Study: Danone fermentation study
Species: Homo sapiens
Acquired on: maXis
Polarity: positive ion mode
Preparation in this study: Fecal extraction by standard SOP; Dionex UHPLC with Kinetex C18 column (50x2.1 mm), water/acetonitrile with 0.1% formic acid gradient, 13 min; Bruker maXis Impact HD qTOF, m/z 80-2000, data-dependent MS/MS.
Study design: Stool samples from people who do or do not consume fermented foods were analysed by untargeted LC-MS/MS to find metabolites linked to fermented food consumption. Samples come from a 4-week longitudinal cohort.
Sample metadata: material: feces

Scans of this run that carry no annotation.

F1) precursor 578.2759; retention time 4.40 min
Product m/z;relative abundance
125.1002;0.044
149.1035;0.044
261.1105;0.537
262.1171;0.085
267.1537;0.047
337.1056;1.000
338.1091;0.184
339.1149;0.042
365.1378;0.155
366.1354;0.089
432.0323;0.046
441.2148;0.119
463.2017;0.063
523.2200;0.070
575.3263;0.120
576.3201;0.046

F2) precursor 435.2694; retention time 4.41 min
Product m/z;relative abundance
109.1035;0.065
123.0865;0.061
127.0631;0.047
140.0724;0.059
149.0568;0.043
195.1406;0.047
219.0936;0.049
225.1748;0.045
227.1220;0.049
241.8098;0.054
248.1122;0.047
250.1485;0.049
276.9854;0.068
291.0471;0.076
291.1568;0.049
307.2018;0.054
369.2553;0.058
378.9586;0.061
424.2769;0.045
433.1643;0.058
433.2542;0.203
435.2695;1.000

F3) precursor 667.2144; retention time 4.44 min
Product m/z;relative abundance
337.1039;0.474
338.1067;0.119
353.0984;1.000
354.1039;0.193

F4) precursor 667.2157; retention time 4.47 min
Product m/z;relative abundance
337.1040;0.586
338.1067;0.100
353.0989;1.000
354.1001;0.137

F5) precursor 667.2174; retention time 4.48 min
Product m/z;relative abundance
337.1059;0.438
338.1112;0.098
353.1001;1.000
354.1024;0.157
355.1078;0.047

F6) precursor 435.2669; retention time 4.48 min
Product m/z;relative abundance
149.0574;0.087
159.0958;0.056
161.0162;0.053
165.0862;0.055
205.0878;0.056
224.1163;0.065
224.1763;0.053
227.1265;0.114
233.0771;0.082
240.0984;0.053
264.1004;0.060
274.0028;0.055
307.1831;0.065
319.1858;0.080
337.1114;0.056
349.3102;0.099
364.9529;0.063
391.2506;0.051
398.2360;0.061
433.2152;0.089
433.2543;0.332
435.2710;1.000

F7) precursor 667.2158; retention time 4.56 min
Product m/z;relative abundance
227.1416;0.055
335.1855;0.057
335.2185;0.041
337.1039;1.000
338.1076;0.145
353.0979;0.759
354.1037;0.153
489.2104;0.051
549.2310;0.060
609.2509;0.098

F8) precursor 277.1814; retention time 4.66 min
Product m/z;relative abundance
93.0714;0.907
108.0871;0.744
126.0661;0.791
149.0210;0.791
149.1010;0.791
154.0771;0.488
177.0629;0.535
189.0061;0.605
191.1469;0.558
193.1414;0.860
197.0528;0.860
197.1498;0.605
205.0956;0.652
218.1188;0.628
219.9125;0.791
244.9781;0.535
246.2198;0.582
260.2422;0.512
261.1768;0.582
267.0531;0.605
275.0858;0.721
275.2829;1.000

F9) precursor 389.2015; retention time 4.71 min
Product m/z;relative abundance
140.0031;0.182
154.0024;0.066
162.9854;0.055
163.0067;0.095
182.0374;0.116
183.0331;0.059
189.0393;0.080
191.0334;0.077
201.0453;0.103
210.0645;0.331
211.0631;0.068
217.0076;0.087
219.0546;0.206
220.0551;0.069
224.0591;0.083
237.0638;0.211
238.0710;0.082
238.0990;0.626
247.0967;0.140
265.0468;0.063
266.1265;1.000
267.1303;0.383

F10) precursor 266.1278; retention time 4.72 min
Product m/z;relative abundance
89.0205;0.350
105.0323;0.222
106.0061;0.231
109.1021;0.282
110.0586;0.231
128.0004;0.299
128.9879;0.479
136.9251;0.231
140.0076;0.641
149.0041;0.410
154.0035;0.308
155.0085;0.291
155.0461;0.214
163.0764;0.239
165.0934;0.239
174.0938;0.299
182.0331;0.692
191.0373;0.402
210.0650;0.966
231.0870;0.410
237.0651;0.556
238.1002;1.000

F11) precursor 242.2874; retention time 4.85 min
Product m/z;relative abundance
81.0689;0.088
83.0850;0.081
105.0301;0.072
151.0147;0.107
151.0397;0.135
153.0718;0.078
165.1281;0.097
170.9997;0.119
221.0815;0.129
225.0645;0.103
242.2848;1.000

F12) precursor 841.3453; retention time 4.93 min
Product m/z;relative abundance
125.0970;0.044
157.0994;0.041
167.0827;0.036
221.1348;0.078
261.1551;0.052
297.1859;0.060
311.1848;0.039
339.1978;0.044
399.2115;0.097
411.1589;0.040
481.2227;0.058
499.2646;0.047
541.2435;0.039
601.2592;0.058
661.2631;0.040
721.3043;0.046
722.3314;0.041
781.3263;0.265
782.3202;0.093
838.3839;0.044
839.3701;0.038
841.3520;1.000

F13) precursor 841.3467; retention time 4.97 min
Product m/z;relative abundance
116.0593;0.044
143.0869;0.043
172.1001;0.032
193.0966;0.052
206.1093;0.033
211.1129;0.051
221.1307;0.070
237.1611;0.040
279.1705;0.055
339.0772;0.037
339.1977;0.038
459.2515;0.052
585.2523;0.038
601.2589;0.073
661.2607;0.045
661.2944;0.068
662.2758;0.036
721.3052;0.169
722.2975;0.070
781.3248;0.235
782.3414;0.099
841.3514;1.000

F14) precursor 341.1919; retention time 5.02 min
Product m/z;relative abundance
98.1068;0.053
105.0305;0.077
141.0153;0.046
149.1326;0.051
152.0786;0.048
163.0737;1.000
164.0752;0.063
167.1110;0.063
179.1465;0.043
195.9662;0.041
213.9315;0.041
231.1359;0.058
275.2004;0.045
279.1164;0.048
282.1115;0.046
290.6838;0.046
297.2472;0.041
300.0952;0.050
323.2513;0.041
339.1083;0.125
339.2546;0.051
341.1934;0.345

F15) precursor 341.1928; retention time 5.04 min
Product m/z;relative abundance
105.0336;0.147
106.0341;0.104
115.9645;0.051
135.1128;0.046
136.9318;0.040
142.0573;0.042
147.1134;0.040
154.1221;0.054
155.1043;0.049
160.0319;0.040
163.0749;1.000
164.0802;0.040
182.1180;0.040
276.2004;0.045
283.0216;0.040
285.1906;0.048
318.1760;0.057
339.1110;0.389
339.1872;0.048
341.1936;0.450

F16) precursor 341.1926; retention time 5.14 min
Product m/z;relative abundance
105.0339;0.376
116.9989;0.051
138.8331;0.073
143.1110;0.067
163.0738;0.841
163.1387;0.051
165.0312;0.063
176.0763;0.051
178.2020;0.067
184.1205;0.071
207.1429;0.065
213.0820;0.067
217.0754;0.076
223.1725;0.061
269.1356;0.088
279.2303;0.057
281.0197;0.063
287.0715;0.063
306.2523;0.061
339.1005;0.082
339.1725;0.075
341.1951;1.000

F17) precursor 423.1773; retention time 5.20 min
Product m/z;relative abundance
85.0628;0.064
105.0335;0.072
153.0239;0.121
157.1020;0.086
162.9743;0.206
190.9638;0.091
191.1055;0.078
244.1429;0.099
261.1876;0.080
265.0761;0.089
270.1588;0.078
299.2150;0.067
328.1151;0.078
331.0867;0.099
346.1668;0.086
357.2133;0.089
359.8112;0.070
403.2490;0.067
409.2190;0.070
421.2025;0.070
421.2640;0.129
423.1789;1.000

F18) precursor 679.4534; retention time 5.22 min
Product m/z;relative abundance
335.2183;0.046
337.1026;0.537
338.1076;0.081
361.0692;0.041
363.1297;0.072
364.1179;0.053
365.1355;0.972
366.1389;0.232
367.2103;0.071
514.2379;0.050
676.3667;0.043
677.2412;0.040
677.3883;0.065
679.4585;1.000

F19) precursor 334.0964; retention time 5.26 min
Product m/z;relative abundance
105.0331;0.086
149.0592;1.000
150.0629;0.139
334.0968;0.100

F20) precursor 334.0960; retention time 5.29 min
Product m/z;relative abundance
105.0332;0.118
149.0594;1.000
150.0630;0.132
334.0966;0.160

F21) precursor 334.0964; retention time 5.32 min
Product m/z;relative abundance
105.0334;0.082
149.0593;1.000
150.0630;0.115
334.0964;0.273

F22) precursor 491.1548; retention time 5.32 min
Product m/z;relative abundance
105.0331;0.097
149.0593;0.216
179.0010;0.049
197.0126;0.075
215.0219;0.054
334.0964;1.000
335.1001;0.091
371.0798;0.043
475.1058;0.104

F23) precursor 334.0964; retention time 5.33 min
Product m/z;relative abundance
105.0333;0.092
149.0594;1.000
150.0629;0.127
334.0960;0.284

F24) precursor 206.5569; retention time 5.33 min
Product m/z;relative abundance
92.0373;0.047
99.0791;0.040
105.0340;1.000
106.0323;0.077
107.0386;0.043
135.1091;0.042
148.0835;0.042
150.9833;0.080
153.9936;0.051
160.9939;0.055
165.1145;0.161
166.0968;0.066
178.9986;0.146
194.9738;0.043
195.0131;0.051
195.0483;0.122
196.1234;0.045
197.0113;0.250
204.0603;0.056
204.9741;0.045

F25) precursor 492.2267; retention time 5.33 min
Product m/z;relative abundance
105.0329;0.092
149.0593;0.205
179.0008;0.046
197.0120;0.061
215.0228;0.065
334.0962;1.000
335.0987;0.102
475.1052;0.075

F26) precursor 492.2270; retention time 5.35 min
Product m/z;relative abundance
105.0328;0.103
149.0591;0.253
179.0020;0.055
197.0109;0.080
215.0226;0.081
334.0966;1.000
335.0989;0.111
475.1063;0.099

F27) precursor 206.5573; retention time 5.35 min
Product m/z;relative abundance
77.0366;0.046
85.0294;0.057
104.9623;0.059
105.0329;1.000
150.9870;0.055
151.1004;0.046
154.9781;0.051
165.1125;0.230
169.0001;0.062
173.9034;0.055
179.0011;0.130
184.0117;0.042
187.0060;0.055
195.0483;0.186
196.1173;0.109
197.0090;0.114
197.9744;0.065
198.0144;0.052
204.0538;0.285

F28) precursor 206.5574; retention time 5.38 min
Product m/z;relative abundance
105.0335;1.000
106.0374;0.099
148.0910;0.061
165.1135;0.085
179.0015;0.136
195.0474;0.153
196.9931;0.046
197.0147;0.130
204.0522;0.189

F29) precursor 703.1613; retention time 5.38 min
Product m/z;relative abundance
149.0590;0.130
160.9903;0.059
178.9991;0.046
197.0104;0.077
215.0206;0.066
285.0629;0.091
296.8614;0.044
334.0881;0.051
337.1042;0.140
387.2131;0.070
389.0465;0.226
389.1901;0.045
389.2646;0.053
391.0435;0.057
391.1854;0.068
407.0561;1.000
408.0565;0.260
409.0523;0.264
411.0457;0.041
500.1463;0.041
701.3464;0.047
703.1575;0.083

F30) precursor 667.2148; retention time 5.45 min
Product m/z;relative abundance
233.0808;0.043
337.1037;1.000
338.1055;0.179
339.1063;0.047
339.2482;0.065
353.0938;0.057
355.2150;0.067
373.2259;0.146
